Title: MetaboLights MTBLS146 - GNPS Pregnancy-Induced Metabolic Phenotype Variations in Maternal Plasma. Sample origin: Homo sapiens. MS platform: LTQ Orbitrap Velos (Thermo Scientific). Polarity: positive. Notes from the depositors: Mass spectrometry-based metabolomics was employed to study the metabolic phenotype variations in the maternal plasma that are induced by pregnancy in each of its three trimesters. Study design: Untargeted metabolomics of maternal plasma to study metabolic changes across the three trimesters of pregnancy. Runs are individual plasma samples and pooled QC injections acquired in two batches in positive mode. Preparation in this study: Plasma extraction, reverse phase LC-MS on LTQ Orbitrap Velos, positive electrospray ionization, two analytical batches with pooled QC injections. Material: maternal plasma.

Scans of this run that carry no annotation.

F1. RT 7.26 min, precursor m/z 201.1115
101.1146 : 4
111.1074 : 29
129.0862 : 100
147.0628 : 8
155.0208 : 3
165.1300 : 2
183.1133 : 100

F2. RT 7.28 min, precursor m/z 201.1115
111.0786 : 27
129.0687 : 100
147.0516 : 7
165.0888 : 2
183.0912 : 98

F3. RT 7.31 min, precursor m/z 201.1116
101.1218 : 4
111.1114 : 31
129.0828 : 100
147.0686 : 7
153.0993 : 2
155.0266 : 3
165.1036 : 2
183.1103 : 97

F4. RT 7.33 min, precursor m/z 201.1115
111.0547 : 30
129.0644 : 100
147.0455 : 7
153.0818 : 2
155.0256 : 3
165.1001 : 3
183.0626 : 95

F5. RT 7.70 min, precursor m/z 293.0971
132.1298 : 100
134.1237 : 4
247.1268 : 65
249.0730 : 6
275.1656 : 5

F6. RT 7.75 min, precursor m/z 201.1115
101.1125 : 4
111.0426 : 27
129.0487 : 99
147.0554 : 7
155.0190 : 6
157.0210 : 3
165.1290 : 3
169.0132 : 5
183.0343 : 100

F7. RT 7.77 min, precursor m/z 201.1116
101.1144 : 4
111.1181 : 28
129.0900 : 100
147.0488 : 9
155.0842 : 7
157.1555 : 3
165.1726 : 4
169.0205 : 5
171.0710 : 2
183.1125 : 100

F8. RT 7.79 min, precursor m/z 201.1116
111.0856 : 28
129.0552 : 98
147.0736 : 7
155.0229 : 7
156.9956 : 3
165.2078 : 3
169.0812 : 5
171.0733 : 2
173.0814 : 3
183.0610 : 100

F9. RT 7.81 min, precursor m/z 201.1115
101.1013 : 4
111.0884 : 29
129.0696 : 100
147.1379 : 6
155.0430 : 6
169.0923 : 4
171.0469 : 2
173.0880 : 3
183.1011 : 98

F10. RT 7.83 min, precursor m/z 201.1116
101.0966 : 4
111.1144 : 27
129.0853 : 100
147.0763 : 7
154.9983 : 5
157.0534 : 2
169.0645 : 4
171.0651 : 2
173.1158 : 2
183.1432 : 100

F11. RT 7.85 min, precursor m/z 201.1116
111.1489 : 26
129.1129 : 100
147.1300 : 6
153.1499 : 2
155.0869 : 4
157.0643 : 2
165.2092 : 2
169.1336 : 4
171.0754 : 2
183.1550 : 95

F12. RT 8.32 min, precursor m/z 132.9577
87.1181 : 27
88.0990 : 10
89.0249 : 100
90.1175 : 5
101.0662 : 56
105.0847 : 14
115.0472 : 6
